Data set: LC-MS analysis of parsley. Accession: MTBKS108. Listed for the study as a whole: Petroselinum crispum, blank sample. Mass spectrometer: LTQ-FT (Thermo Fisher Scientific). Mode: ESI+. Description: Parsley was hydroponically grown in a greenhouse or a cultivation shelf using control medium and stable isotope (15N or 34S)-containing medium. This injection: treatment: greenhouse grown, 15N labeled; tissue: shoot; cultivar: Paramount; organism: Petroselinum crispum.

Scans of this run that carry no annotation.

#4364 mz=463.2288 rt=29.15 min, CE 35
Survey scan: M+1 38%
<peaks>
167.0231 : 100.00
219.0280 : 12.40
219.9879 : 7.01
287.1483 : 12.12
301.1059 : 10.85
345.2611 : 4.16
381.1368 : 5.40
444.3780 : 12.44
445.2668 : 19.07
</peaks>

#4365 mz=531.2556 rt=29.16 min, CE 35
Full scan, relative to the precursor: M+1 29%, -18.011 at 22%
<peaks>
166.9799 : 100.00
236.9865 : 4.30
351.0901 : 5.70
369.1296 : 4.35
413.1171 : 7.46
513.0222 : 32.76
</peaks>

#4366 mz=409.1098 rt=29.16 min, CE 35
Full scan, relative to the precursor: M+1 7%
<peaks>
247.1041 : 100.00
274.9474 : 12.16
276.8246 : 12.78
290.9817 : 86.72
333.1819 : 11.32
363.2548 : 17.83
373.3795 : 9.92
379.1200 : 93.95
390.4670 : 12.72
391.2606 : 46.83
</peaks>

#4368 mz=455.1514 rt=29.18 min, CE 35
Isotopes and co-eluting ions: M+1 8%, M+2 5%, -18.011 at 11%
<peaks>
437.1379 : 100.00
</peaks>

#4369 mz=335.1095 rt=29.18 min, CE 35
<peaks>
136.9430 : 17.75
172.9564 : 41.33
216.1151 : 12.87
245.1495 : 11.23
263.0710 : 11.98
289.1204 : 13.04
291.0060 : 10.76
299.0903 : 12.76
316.0699 : 30.86
317.0549 : 100.00
</peaks>

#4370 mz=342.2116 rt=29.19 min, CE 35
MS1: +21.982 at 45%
<peaks>
116.8718 : 9.99
134.9344 : 100.00
296.1993 : 10.81
296.8345 : 25.15
314.3222 : 5.11
324.0665 : 11.83
</peaks>

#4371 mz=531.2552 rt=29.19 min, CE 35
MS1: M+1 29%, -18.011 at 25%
<peaks>
166.9888 : 100.00
369.1969 : 6.29
512.8521 : 17.87
</peaks>

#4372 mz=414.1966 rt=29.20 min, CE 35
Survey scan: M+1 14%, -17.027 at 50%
<peaks>
217.1944 : 25.68
234.7491 : 23.89
264.7505 : 21.59
294.9702 : 28.22
298.0175 : 22.20
368.1725 : 20.51
370.2989 : 20.53
396.2753 : 62.89
396.9809 : 19.10
405.1478 : 100.00
</peaks>

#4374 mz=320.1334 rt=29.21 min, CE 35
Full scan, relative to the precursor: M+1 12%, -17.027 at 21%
<peaks>
108.9867 : 18.60
141.0320 : 100.00
157.0381 : 11.33
157.9221 : 7.82
180.1033 : 7.43
261.1238 : 24.04
266.9890 : 26.20
301.3691 : 4.70
302.2690 : 18.46
303.0378 : 51.95
</peaks>

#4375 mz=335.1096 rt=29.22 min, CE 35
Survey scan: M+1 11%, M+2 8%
<peaks>
136.9623 : 27.27
154.9662 : 16.63
173.0439 : 35.96
244.9221 : 22.28
262.2128 : 17.59
263.0878 : 15.89
289.1043 : 18.58
316.1054 : 21.03
317.1986 : 100.00
325.7083 : 16.53
</peaks>

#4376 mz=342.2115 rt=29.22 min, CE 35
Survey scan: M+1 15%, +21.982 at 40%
<peaks>
116.9927 : 7.61
134.9823 : 100.00
296.1080 : 6.48
296.7612 : 27.61
314.3096 : 5.15
</peaks>

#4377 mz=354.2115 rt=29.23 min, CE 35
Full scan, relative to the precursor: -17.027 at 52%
<peaks>
139.0054 : 19.56
157.0374 : 41.19
174.9326 : 50.10
191.1445 : 13.31
200.0389 : 13.89
258.0547 : 48.34
313.2793 : 29.32
326.3958 : 61.08
336.1821 : 100.00
337.1336 : 26.49
</peaks>

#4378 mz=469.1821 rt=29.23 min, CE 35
<peaks>
163.0924 : 17.88
167.0584 : 100.00
253.1266 : 36.06
271.1326 : 34.55
289.1499 : 19.96
307.1359 : 62.35
321.1908 : 22.50
338.9764 : 19.41
351.1988 : 78.42
451.1569 : 63.09
</peaks>

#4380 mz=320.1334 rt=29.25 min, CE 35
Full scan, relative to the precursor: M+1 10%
<peaks>
108.8689 : 15.30
140.9460 : 100.00
157.0478 : 9.50
158.0603 : 6.63
180.0219 : 10.68
260.0994 : 5.56
261.0274 : 29.42
266.9767 : 26.05
302.2468 : 16.32
303.0239 : 56.84
</peaks>

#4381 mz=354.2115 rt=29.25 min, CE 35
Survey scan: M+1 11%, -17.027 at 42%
<peaks>
156.9266 : 49.93
175.0437 : 48.71
257.9986 : 47.53
283.7203 : 28.76
293.7178 : 19.13
313.2798 : 24.23
318.8644 : 41.19
336.1599 : 100.00
336.9365 : 84.08
344.9935 : 26.42
</peaks>

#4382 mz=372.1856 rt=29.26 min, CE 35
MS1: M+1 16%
<peaks>
164.9522 : 100.00
210.2476 : 6.23
223.1393 : 7.88
294.7427 : 27.71
326.6874 : 30.27
327.3175 : 16.60
354.0561 : 17.46
355.0055 : 16.43
</peaks>

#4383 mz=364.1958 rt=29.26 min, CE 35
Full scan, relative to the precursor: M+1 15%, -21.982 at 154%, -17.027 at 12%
<peaks>
167.0427 : 25.10
185.1354 : 100.00
202.0697 : 9.15
233.2490 : 7.98
305.9654 : 5.01
319.9588 : 8.61
327.9474 : 7.94
345.8782 : 26.64
346.7042 : 15.08
347.3558 : 4.24
</peaks>

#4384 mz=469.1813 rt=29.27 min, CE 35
<peaks>
167.0813 : 100.00
253.1917 : 15.93
271.0897 : 22.52
289.0540 : 15.73
306.8801 : 23.22
321.0927 : 16.94
336.9951 : 10.69
351.0151 : 47.75
392.7715 : 9.77
451.2504 : 55.37
</peaks>

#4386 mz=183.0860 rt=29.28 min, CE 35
<peaks>
129.0066 : 9.23
141.9969 : 11.37
146.9715 : 54.20
164.9455 : 100.00
</peaks>

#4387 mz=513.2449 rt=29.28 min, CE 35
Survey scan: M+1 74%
<peaks>
167.0665 : 100.00
337.2797 : 5.12
351.2310 : 4.97
383.0691 : 5.90
395.1843 : 7.73
477.2358 : 4.89
495.2875 : 26.46
</peaks>

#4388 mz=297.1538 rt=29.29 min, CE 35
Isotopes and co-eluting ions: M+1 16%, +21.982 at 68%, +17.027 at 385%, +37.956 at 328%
<peaks>
167.2052 : 5.61
177.1060 : 4.46
178.8364 : 4.53
221.1329 : 5.33
239.0818 : 4.11
251.1808 : 12.73
252.9141 : 4.25
255.2258 : 7.18
261.1329 : 6.48
279.1976 : 100.00
</peaks>

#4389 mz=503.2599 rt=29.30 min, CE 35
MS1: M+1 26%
<peaks>
166.9910 : 100.00
175.1221 : 4.42
341.1976 : 5.80
385.0127 : 28.71
441.2497 : 4.09
485.3277 : 7.85
</peaks>

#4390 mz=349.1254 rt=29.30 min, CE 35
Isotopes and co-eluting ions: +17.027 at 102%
<peaks>
141.0979 : 4.83
168.9605 : 63.33
186.9362 : 100.00
211.1415 : 6.10
215.0226 : 20.64
228.9949 : 15.43
262.8083 : 8.90
289.9046 : 35.03
313.1093 : 19.19
331.0552 : 78.17
</peaks>

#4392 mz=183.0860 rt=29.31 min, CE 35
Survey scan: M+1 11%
<peaks>
68.9058 : 4.05
128.9476 : 10.15
141.9719 : 11.68
146.9724 : 58.25
164.9218 : 100.00
</peaks>

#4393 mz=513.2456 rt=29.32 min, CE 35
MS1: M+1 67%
<peaks>
167.0622 : 100.00
395.1367 : 4.08
494.7888 : 4.57
</peaks>

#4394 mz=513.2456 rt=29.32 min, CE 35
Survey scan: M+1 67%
<peaks>
166.0612 : 6.05
167.1912 : 100.00
168.1456 : 49.61
281.3289 : 5.99
313.2002 : 19.80
317.1379 : 12.32
366.7822 : 7.14
395.8127 : 7.37
496.1694 : 23.07
497.0505 : 14.39
</peaks>

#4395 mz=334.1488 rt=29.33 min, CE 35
<peaks>
137.0374 : 100.00
316.1763 : 9.97
</peaks>

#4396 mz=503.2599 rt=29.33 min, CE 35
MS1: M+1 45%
<peaks>
167.0078 : 100.00
174.7881 : 9.36
341.1157 : 6.64
351.7639 : 5.56
369.1161 : 6.19
371.2691 : 5.37
385.0474 : 25.02
458.8595 : 5.31
467.3520 : 7.86
485.1701 : 24.69
</peaks>

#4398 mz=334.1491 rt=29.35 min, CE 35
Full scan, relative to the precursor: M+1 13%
<peaks>
136.9454 : 100.00
274.9470 : 5.12
</peaks>

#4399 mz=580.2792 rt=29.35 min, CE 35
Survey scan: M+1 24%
<peaks>
239.0671 : 100.00
400.4351 : 4.19
401.0591 : 4.18
</peaks>

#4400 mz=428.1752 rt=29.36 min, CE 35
<peaks>
162.9967 : 12.89
303.0504 : 8.22
320.2133 : 15.95
320.8782 : 80.76
338.2284 : 15.26
338.9593 : 100.00
410.1247 : 8.22
</peaks>

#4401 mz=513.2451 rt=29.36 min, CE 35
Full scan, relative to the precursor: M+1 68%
<peaks>
166.0813 : 12.15
167.0857 : 100.00
168.0986 : 56.93
313.1260 : 34.50
314.3107 : 12.40
334.1912 : 12.99
344.9511 : 18.80
396.0333 : 11.16
419.7963 : 8.95
424.1095 : 7.21
</peaks>

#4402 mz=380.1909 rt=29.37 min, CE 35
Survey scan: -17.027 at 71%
<peaks>
164.9048 : 36.67
173.1538 : 59.47
261.2893 : 72.07
293.8651 : 46.19
298.6944 : 35.40
333.9950 : 28.39
344.9159 : 36.87
351.9471 : 23.34
362.1444 : 100.00
363.1123 : 47.73
</peaks>

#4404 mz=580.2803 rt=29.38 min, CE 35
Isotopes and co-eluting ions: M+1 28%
<peaks>
239.1544 : 100.00
400.9841 : 5.79
</peaks>

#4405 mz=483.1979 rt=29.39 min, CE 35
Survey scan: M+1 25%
<peaks>
166.9607 : 100.00
303.1859 : 16.00
321.0278 : 14.09
365.0248 : 8.65
394.8044 : 7.57
411.3133 : 6.35
447.1517 : 7.00
452.6941 : 7.42
465.1286 : 69.19
474.2113 : 10.62
</peaks>

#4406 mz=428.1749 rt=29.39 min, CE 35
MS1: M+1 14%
<peaks>
163.0471 : 12.99
302.9477 : 4.48
320.0554 : 9.05
320.8413 : 99.76
338.3158 : 19.95
338.9629 : 100.00
409.6969 : 5.69
410.7312 : 8.07
</peaks>

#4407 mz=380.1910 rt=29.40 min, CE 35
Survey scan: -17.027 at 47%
<peaks>
162.9097 : 20.86
172.9438 : 33.13
201.0384 : 20.31
218.0704 : 23.43
261.2321 : 28.83
262.0213 : 13.29
265.1509 : 13.28
334.2556 : 14.04
361.2067 : 13.50
362.1579 : 100.00
</peaks>

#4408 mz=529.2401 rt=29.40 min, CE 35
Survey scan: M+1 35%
<peaks>
153.0493 : 4.95
167.0901 : 100.00
183.1159 : 5.87
201.0071 : 53.22
362.6683 : 12.15
367.2515 : 5.20
412.7783 : 4.47
468.7914 : 11.92
511.0064 : 9.23
</peaks>

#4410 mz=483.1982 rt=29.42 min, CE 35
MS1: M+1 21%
<peaks>
167.0843 : 100.00
313.3055 : 12.21
321.1940 : 9.70
351.2245 : 4.52
365.1349 : 6.11
447.1567 : 9.16
465.2296 : 39.43
</peaks>

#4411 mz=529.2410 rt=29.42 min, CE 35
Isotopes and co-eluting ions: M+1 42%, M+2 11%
<peaks>
167.0475 : 100.00
201.0660 : 40.70
362.7485 : 6.57
468.5595 : 5.91
511.0936 : 12.38
</peaks>

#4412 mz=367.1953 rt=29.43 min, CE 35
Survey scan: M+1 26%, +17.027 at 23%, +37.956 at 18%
<peaks>
159.1822 : 10.76
201.0614 : 8.02
205.1909 : 58.79
219.2009 : 41.38
323.0547 : 17.98
325.2859 : 8.53
331.3304 : 18.37
335.1600 : 9.18
349.2433 : 100.00
350.2074 : 9.08
</peaks>

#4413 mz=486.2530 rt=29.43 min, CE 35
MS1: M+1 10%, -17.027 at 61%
<peaks>
162.9902 : 29.74
167.0401 : 26.93
223.0069 : 32.25
306.1536 : 48.44
323.8895 : 51.66
356.0281 : 67.82
444.9738 : 24.39
449.8786 : 35.55
468.2097 : 100.00
469.1009 : 32.40
</peaks>

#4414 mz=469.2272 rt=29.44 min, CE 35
<peaks>
166.9630 : 54.83
253.2477 : 13.24
307.0125 : 25.56
313.1489 : 19.48
321.1326 : 11.18
339.2160 : 19.86
351.0399 : 52.69
397.3036 : 10.22
423.1451 : 20.76
451.2226 : 100.00
</peaks>

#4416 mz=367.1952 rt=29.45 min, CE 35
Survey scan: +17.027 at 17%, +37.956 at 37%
<peaks>
167.0889 : 6.92
192.0945 : 14.50
205.1807 : 59.18
219.0003 : 19.92
230.9336 : 15.22
320.9791 : 12.73
323.1454 : 7.06
331.2356 : 38.67
349.1861 : 100.00
358.2188 : 6.70
</peaks>

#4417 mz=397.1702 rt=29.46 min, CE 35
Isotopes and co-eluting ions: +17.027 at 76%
<peaks>
214.7770 : 10.73
231.0620 : 19.13
235.2642 : 36.04
246.9429 : 12.99
249.1203 : 28.91
267.1285 : 81.49
332.2884 : 13.15
351.0909 : 10.42
360.8434 : 26.42
379.2005 : 100.00
</peaks>

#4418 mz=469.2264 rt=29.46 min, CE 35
<peaks>
167.0508 : 31.32
253.0293 : 23.06
270.9649 : 25.32
289.1703 : 34.96
307.1609 : 25.73
321.1404 : 14.55
351.0245 : 59.38
352.9859 : 12.52
433.1679 : 21.97
451.1604 : 100.00
</peaks>

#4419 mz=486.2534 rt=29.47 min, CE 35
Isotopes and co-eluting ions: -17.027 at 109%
<peaks>
167.0342 : 41.50
259.8978 : 31.93
306.3506 : 36.91
324.1868 : 27.34
338.0995 : 30.79
356.1204 : 18.31
367.9566 : 41.24
433.3654 : 31.84
440.3879 : 59.42
468.2079 : 100.00
</peaks>

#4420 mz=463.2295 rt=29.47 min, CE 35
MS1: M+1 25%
<peaks>
167.0783 : 100.00
168.1147 : 79.25
287.2654 : 11.73
288.2306 : 12.39
296.7975 : 10.54
297.9314 : 6.60
300.7491 : 6.22
302.1767 : 5.37
312.2538 : 7.79
445.9378 : 12.18
</peaks>

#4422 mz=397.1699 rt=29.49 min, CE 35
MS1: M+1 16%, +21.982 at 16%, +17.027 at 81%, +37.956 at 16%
<peaks>
235.0936 : 33.13
249.2830 : 10.96
267.1360 : 43.68
275.1075 : 9.48
307.1522 : 7.21
350.9811 : 5.22
355.1238 : 5.87
361.3400 : 8.70
374.7102 : 8.34
379.1381 : 100.00
</peaks>

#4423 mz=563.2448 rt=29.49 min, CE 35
<peaks>
167.1062 : 37.30
199.0842 : 37.50
217.0390 : 19.25
228.9593 : 100.00
258.7696 : 23.91
264.7356 : 10.69
379.1601 : 12.13
396.3559 : 23.47
396.9677 : 93.80
431.2481 : 22.80
</peaks>

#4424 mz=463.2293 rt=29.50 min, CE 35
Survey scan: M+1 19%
<peaks>
167.0293 : 100.00
168.0535 : 61.82
287.2263 : 5.02
288.1973 : 6.34
296.8676 : 4.57
</peaks>

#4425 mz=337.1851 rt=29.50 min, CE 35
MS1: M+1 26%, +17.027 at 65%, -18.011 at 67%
<peaks>
138.0506 : 9.69
156.9359 : 15.05
174.9177 : 19.60
246.9754 : 8.75
291.2252 : 8.03
293.3133 : 7.12
301.0535 : 11.40
307.2465 : 11.24
319.0749 : 100.00
327.8176 : 9.75
</peaks>

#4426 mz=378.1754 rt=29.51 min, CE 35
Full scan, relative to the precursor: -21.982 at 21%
<peaks>
137.0858 : 20.18
196.9910 : 9.08
216.1526 : 11.87
217.1132 : 42.09
248.1620 : 12.37
276.1177 : 9.58
288.9330 : 19.19
297.0860 : 9.18
360.2467 : 72.36
360.9645 : 100.00
</peaks>

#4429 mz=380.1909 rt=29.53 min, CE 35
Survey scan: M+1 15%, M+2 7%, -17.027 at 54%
<peaks>
174.8894 : 47.97
219.0265 : 21.92
220.1970 : 66.70
319.1885 : 18.66
323.1191 : 30.62
324.8289 : 21.22
328.7713 : 45.61
336.3858 : 34.52
364.1636 : 100.00
365.1289 : 9.51
</peaks>

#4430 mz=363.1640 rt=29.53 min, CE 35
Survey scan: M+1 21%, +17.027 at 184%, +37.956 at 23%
<peaks>
159.0615 : 11.68
194.9537 : 11.48
201.0200 : 84.72
229.0927 : 14.11
249.8972 : 12.68
273.1342 : 16.61
305.0945 : 21.90
317.1714 : 90.87
327.1849 : 20.10
344.9503 : 100.00
</peaks>

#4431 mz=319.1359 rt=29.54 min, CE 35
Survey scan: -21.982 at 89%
<peaks>
139.0099 : 4.65
157.1119 : 100.00
185.0386 : 7.08
199.0605 : 4.80
205.1520 : 7.02
283.1685 : 6.98
301.1059 : 41.31
310.1828 : 6.49
</peaks>

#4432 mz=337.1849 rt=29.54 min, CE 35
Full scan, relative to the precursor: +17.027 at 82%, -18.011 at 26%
<peaks>
156.9946 : 22.35
175.0100 : 22.01
201.1163 : 13.18
219.0834 : 10.10
246.8159 : 13.81
291.0503 : 13.06
301.1161 : 23.22
307.0461 : 20.78
309.1573 : 27.42
319.0886 : 100.00
</peaks>

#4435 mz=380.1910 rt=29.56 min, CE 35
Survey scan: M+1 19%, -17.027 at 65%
<peaks>
167.0805 : 100.00
220.2355 : 69.87
280.0887 : 35.96
291.7119 : 35.94
310.9651 : 61.08
319.1274 : 29.54
322.1645 : 35.89
324.1240 : 32.50
336.3846 : 32.25
363.8810 : 92.43
</peaks>

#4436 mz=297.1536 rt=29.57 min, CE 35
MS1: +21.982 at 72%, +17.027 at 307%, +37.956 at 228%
<peaks>
149.0793 : 10.61
167.1044 : 10.10
207.1072 : 5.91
237.2243 : 8.65
239.0758 : 6.30
251.2523 : 22.81
255.0646 : 6.22
261.2440 : 9.70
279.1042 : 100.00
281.1324 : 7.29
</peaks>

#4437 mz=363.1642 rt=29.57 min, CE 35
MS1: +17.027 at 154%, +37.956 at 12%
<peaks>
181.0936 : 9.78
182.9617 : 12.78
201.0382 : 37.08
202.9463 : 10.00
230.9551 : 15.62
308.7708 : 20.01
317.1025 : 31.37
319.2344 : 15.14
335.0704 : 13.55
345.1438 : 100.00
</peaks>

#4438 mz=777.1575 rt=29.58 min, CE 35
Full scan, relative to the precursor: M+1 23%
<peaks>
571.1617 : 30.15
647.0832 : 100.00
701.0359 : 13.96
759.1699 : 9.53
</peaks>

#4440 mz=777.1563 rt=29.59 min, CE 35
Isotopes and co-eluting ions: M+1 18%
<peaks>
559.1696 : 4.00
571.0847 : 33.79
647.0652 : 100.00
701.0943 : 14.15
759.1268 : 9.27
</peaks>

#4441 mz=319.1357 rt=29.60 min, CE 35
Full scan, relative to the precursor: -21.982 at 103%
<peaks>
157.0411 : 100.00
229.1794 : 4.30
261.2289 : 4.21
273.1168 : 10.89
301.1179 : 44.12
310.2130 : 4.48
</peaks>

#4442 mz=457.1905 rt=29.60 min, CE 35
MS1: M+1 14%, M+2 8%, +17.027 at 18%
<peaks>
163.1523 : 7.79
167.1896 : 9.05
213.2480 : 12.21
241.2570 : 15.80
277.0495 : 6.77
295.2422 : 25.46
321.0391 : 28.98
339.0764 : 66.41
421.2642 : 7.78
439.2444 : 100.00
</peaks>

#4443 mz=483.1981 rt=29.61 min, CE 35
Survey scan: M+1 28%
<peaks>
167.0464 : 100.00
168.1081 : 70.31
313.3325 : 16.42
322.0374 : 30.32
397.3619 : 13.21
405.1336 : 14.55
408.3671 : 11.04
441.1158 : 10.37
466.1674 : 83.06
475.2333 : 10.42
</peaks>

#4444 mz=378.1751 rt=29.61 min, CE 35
<peaks>
137.0686 : 14.01
181.0257 : 29.79
216.2139 : 10.92
217.1427 : 28.61
297.7130 : 9.39
333.1889 : 7.75
342.3629 : 10.68
359.2657 : 11.51
360.0762 : 15.33
360.9632 : 100.00
</peaks>

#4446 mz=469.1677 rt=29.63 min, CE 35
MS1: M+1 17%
<peaks>
253.1934 : 19.62
270.8507 : 14.25
289.0575 : 17.75
307.1969 : 21.15
351.1190 : 16.24
375.1658 : 18.52
415.1847 : 12.03
432.9576 : 14.95
451.1703 : 100.00
459.7857 : 14.22
</peaks>

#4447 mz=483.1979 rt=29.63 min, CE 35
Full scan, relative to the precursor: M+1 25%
<peaks>
167.0211 : 100.00
168.1031 : 89.60
313.2367 : 8.52
314.1603 : 10.22
321.1402 : 9.94
354.0659 : 6.70
393.2610 : 7.24
440.2888 : 7.34
448.4260 : 10.49
466.0164 : 38.60
</peaks>

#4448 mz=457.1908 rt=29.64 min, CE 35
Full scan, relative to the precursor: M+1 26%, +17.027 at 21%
<peaks>
167.0868 : 8.65
182.0289 : 7.91
241.2764 : 13.38
277.1365 : 8.14
295.1522 : 35.03
321.1049 : 24.60
325.0663 : 17.68
339.0396 : 58.84
426.0033 : 14.43
439.2386 : 100.00
</peaks>

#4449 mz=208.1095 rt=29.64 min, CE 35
<peaks>
134.0375 : 14.26
138.0402 : 16.10
143.9455 : 8.83
145.9564 : 11.28
149.1121 : 23.94
152.0145 : 23.02
164.0996 : 37.62
172.1904 : 9.56
179.9740 : 10.35
190.0271 : 100.00
</peaks>

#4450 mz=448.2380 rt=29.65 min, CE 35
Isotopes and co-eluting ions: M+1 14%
<peaks>
269.0910 : 100.00
430.5121 : 24.44
</peaks>

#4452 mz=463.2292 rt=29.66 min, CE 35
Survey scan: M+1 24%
<peaks>
134.9298 : 4.30
166.9953 : 100.00
</peaks>

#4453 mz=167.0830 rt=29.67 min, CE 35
<peaks>
120.9723 : 100.00
148.8993 : 4.81
</peaks>

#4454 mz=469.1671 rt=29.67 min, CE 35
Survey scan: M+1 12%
<peaks>
149.1683 : 8.89
253.1380 : 11.18
271.2926 : 7.35
307.0893 : 38.31
313.0901 : 12.70
329.1221 : 11.12
339.2650 : 6.71
351.0338 : 21.61
380.2404 : 7.97
451.1662 : 100.00
</peaks>

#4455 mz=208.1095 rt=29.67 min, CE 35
<peaks>
115.8941 : 7.78
146.0394 : 9.22
151.0703 : 9.65
152.0900 : 20.83
164.0170 : 23.62
166.0756 : 17.61
178.0987 : 9.57
180.1105 : 10.52
189.9983 : 100.00
191.9907 : 9.16
</peaks>

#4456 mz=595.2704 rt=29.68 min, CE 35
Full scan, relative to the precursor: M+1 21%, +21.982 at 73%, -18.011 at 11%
<peaks>
266.8452 : 33.79
296.7314 : 100.00
298.9134 : 4.28
391.1852 : 4.68
428.4328 : 7.39
429.0745 : 10.08
549.0405 : 4.01
</peaks>

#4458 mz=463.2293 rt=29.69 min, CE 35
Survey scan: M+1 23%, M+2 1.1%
<peaks>
134.9227 : 4.16
166.9936 : 100.00
296.6934 : 6.14
</peaks>

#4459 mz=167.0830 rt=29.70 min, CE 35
<peaks>
120.9570 : 100.00
148.9744 : 4.66
</peaks>

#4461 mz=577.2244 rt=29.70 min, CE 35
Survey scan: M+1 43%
<peaks>
167.1200 : 100.00
387.1904 : 7.35
415.2919 : 6.41
558.9538 : 10.88
</peaks>

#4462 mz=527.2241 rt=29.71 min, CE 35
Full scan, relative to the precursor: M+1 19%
<peaks>
167.0222 : 100.00
312.9639 : 4.97
322.9875 : 4.21
365.0726 : 8.46
508.9527 : 19.30
</peaks>

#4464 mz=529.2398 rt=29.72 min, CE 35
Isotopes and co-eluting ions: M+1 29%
<peaks>
166.9853 : 100.00
311.0491 : 6.58
512.9372 : 4.41
</peaks>

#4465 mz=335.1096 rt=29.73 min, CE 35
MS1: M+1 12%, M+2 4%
<peaks>
136.9511 : 100.00
137.9583 : 13.92
172.9836 : 11.35
316.3220 : 6.23
317.1972 : 20.62
</peaks>

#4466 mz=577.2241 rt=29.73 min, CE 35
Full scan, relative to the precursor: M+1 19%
<peaks>
167.0696 : 100.00
387.2728 : 9.90
415.3219 : 7.07
</peaks>

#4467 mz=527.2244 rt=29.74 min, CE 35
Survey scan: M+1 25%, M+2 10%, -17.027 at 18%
<peaks>
167.0581 : 100.00
365.2797 : 9.83
397.2318 : 5.59
483.3869 : 4.03
509.2414 : 11.02
</peaks>

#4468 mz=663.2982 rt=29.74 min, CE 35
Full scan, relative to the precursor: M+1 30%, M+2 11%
<peaks>
263.0523 : 64.01
281.1027 : 82.86
295.0933 : 33.79
299.0197 : 51.17
346.4125 : 35.79
442.6612 : 19.53
461.2855 : 23.36
497.2763 : 17.07
501.0999 : 38.96
645.1114 : 100.00
</peaks>

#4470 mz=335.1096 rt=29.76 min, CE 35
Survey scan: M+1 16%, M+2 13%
<peaks>
136.9681 : 100.00
138.0100 : 28.86
156.9658 : 5.91
173.0156 : 16.08
213.1207 : 7.48
289.0630 : 6.20
307.1475 : 4.63
316.3694 : 12.61
317.1758 : 34.64
</peaks>

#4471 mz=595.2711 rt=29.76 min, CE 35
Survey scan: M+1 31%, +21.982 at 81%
<peaks>
266.8336 : 22.72
295.7502 : 12.19
296.7503 : 100.00
427.9326 : 6.57
429.1614 : 12.31
463.0886 : 8.14
577.1577 : 5.03
</peaks>

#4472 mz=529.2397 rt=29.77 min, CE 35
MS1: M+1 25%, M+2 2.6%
<peaks>
167.0549 : 100.00
168.0796 : 46.48
200.9566 : 42.90
202.0835 : 35.03
363.9047 : 8.65
</peaks>

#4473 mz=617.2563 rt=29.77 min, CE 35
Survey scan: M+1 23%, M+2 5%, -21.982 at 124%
<peaks>
231.1800 : 7.51
249.0344 : 8.24
261.2179 : 5.68
379.3029 : 22.90
397.0808 : 31.35
415.0241 : 16.81
433.0202 : 20.80
485.3481 : 6.43
536.0123 : 7.15
599.0062 : 100.00
</peaks>

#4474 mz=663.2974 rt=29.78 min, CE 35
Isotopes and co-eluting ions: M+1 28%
<peaks>
258.8540 : 23.39
281.1191 : 47.27
295.0037 : 26.37
298.9489 : 54.44
311.1297 : 30.71
346.7144 : 41.26
368.8633 : 22.12
478.7192 : 36.55
501.2172 : 33.11
645.0410 : 100.00
</peaks>

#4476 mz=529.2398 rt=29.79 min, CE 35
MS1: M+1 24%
<peaks>
165.0950 : 8.74
165.9951 : 21.36
166.9707 : 100.00
168.0525 : 63.13
200.9334 : 32.57
202.0306 : 24.41
367.3110 : 6.38
512.3200 : 6.06
</peaks>

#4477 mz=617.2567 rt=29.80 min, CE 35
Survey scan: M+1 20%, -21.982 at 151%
<peaks>
230.8270 : 11.71
249.0357 : 7.24
361.1614 : 4.03
379.1143 : 15.88
397.0770 : 25.07
414.9572 : 8.12
432.3223 : 4.46
433.0237 : 12.36
599.0991 : 100.00
</peaks>

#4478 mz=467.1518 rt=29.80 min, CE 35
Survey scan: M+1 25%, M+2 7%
<peaks>
166.9640 : 55.18
168.1413 : 37.72
286.9461 : 32.69
305.0747 : 35.86
319.1917 : 50.20
335.2693 : 100.00
337.1995 : 61.18
391.1956 : 30.13
422.3112 : 37.48
449.1859 : 75.15
</peaks>

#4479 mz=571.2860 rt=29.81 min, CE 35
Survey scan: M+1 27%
<peaks>
207.1875 : 9.88
409.1888 : 22.16
483.3083 : 33.89
493.2918 : 81.01
527.1654 : 81.93
535.0554 : 12.90
549.3761 : 23.38
550.4741 : 19.27
553.0114 : 100.00
554.8787 : 27.25
</peaks>

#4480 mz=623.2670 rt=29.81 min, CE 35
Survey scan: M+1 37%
<peaks>
277.1385 : 10.64
279.9256 : 9.01
280.8278 : 19.43
320.7294 : 25.88
338.9150 : 28.69
391.2509 : 6.67
439.0833 : 13.17
456.2950 : 47.05
457.0071 : 100.00
605.1257 : 15.59
</peaks>

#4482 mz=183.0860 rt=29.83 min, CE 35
<peaks>
68.9015 : 4.05
128.9793 : 10.46
141.9093 : 5.91
146.9726 : 56.01
164.8926 : 100.00
</peaks>

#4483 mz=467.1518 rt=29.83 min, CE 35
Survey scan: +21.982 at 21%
<peaks>
287.0800 : 21.24
305.3130 : 32.52
333.0600 : 14.01
335.0027 : 34.84
337.1851 : 19.04
377.2672 : 24.74
431.3407 : 17.00
435.4946 : 17.86
449.2961 : 100.00
457.6918 : 15.91
</peaks>

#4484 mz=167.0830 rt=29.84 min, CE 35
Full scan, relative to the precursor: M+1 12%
<peaks>
121.0271 : 15.58
121.9669 : 100.00
150.0056 : 5.62
</peaks>

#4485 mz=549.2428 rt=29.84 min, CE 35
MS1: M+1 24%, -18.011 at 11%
<peaks>
166.9989 : 18.70
183.0795 : 5.08
203.1387 : 13.49
221.1354 : 56.25
347.1561 : 6.84
364.9616 : 9.92
382.4184 : 22.16
383.1004 : 100.00
391.0189 : 7.54
531.2681 : 21.52
</peaks>

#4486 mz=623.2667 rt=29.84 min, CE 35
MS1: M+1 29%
<peaks>
281.3248 : 5.20
320.8362 : 19.78
338.9170 : 39.16
391.0060 : 4.91
456.8878 : 100.00
462.4706 : 6.72
577.2977 : 4.92
578.5580 : 6.56
601.3833 : 7.59
605.3206 : 13.11
</peaks>
